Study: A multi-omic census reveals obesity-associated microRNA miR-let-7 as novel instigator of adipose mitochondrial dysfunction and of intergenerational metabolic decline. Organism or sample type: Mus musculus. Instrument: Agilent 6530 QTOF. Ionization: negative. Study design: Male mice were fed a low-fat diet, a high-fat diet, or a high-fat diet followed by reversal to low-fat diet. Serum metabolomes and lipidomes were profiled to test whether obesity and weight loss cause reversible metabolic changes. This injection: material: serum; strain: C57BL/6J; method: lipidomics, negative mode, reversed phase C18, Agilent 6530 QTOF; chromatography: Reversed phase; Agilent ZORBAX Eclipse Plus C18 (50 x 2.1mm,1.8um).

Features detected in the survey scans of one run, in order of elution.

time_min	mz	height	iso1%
4.80	382.133	1.3e3	-
4.80	493.370	1.3e3	-
4.80	253.141	1.2e3	-
4.80	219.002	1.2e3	-
4.80	493.022	1.1e3	-
4.80	202.072	1.1e3	-
4.80	533.374	1.1e3	-
4.80	841.562	1.1e3	-
4.80	837.552	1.0e3	-
4.81	387.218	2.5e3	31
4.81	135.029	2.1e3	-
4.81	381.230	2.0e3	-
4.81	292.198	1.9e3	-
4.81	335.218	1.9e3	-
4.81	118.969	1.7e3	-
4.81	621.000	1.7e3	-
4.81	134.045	1.6e3	-
4.81	280.103	1.5e3	-
4.81	146.980	1.5e3	-
4.81	485.277	1.4e3	-
4.81	583.378	1.3e3	-
4.81	173.082	1.1e3	-
4.81	425.259	1.1e3	-
4.81	186.111	1.1e3	-
4.82	551.031	2.8e3	-
4.82	335.034	2.7e3	-
4.82	150.999	2.6e3	-
4.82	359.186	2.6e3	-
4.82	456.996	2.4e3	-
4.82	363.323	2.2e3	-
4.82	234.977	2.1e3	-
4.82	209.004	2.1e3	-
4.82	160.060	2.0e3	-
4.82	139.006	1.9e3	-
4.82	483.139	1.8e3	-
4.82	161.046	1.8e3	-
4.82	212.096	1.5e3	-
4.82	447.035	1.5e3	-
4.82	855.537	1.5e3	-
4.82	210.039	1.4e3	-
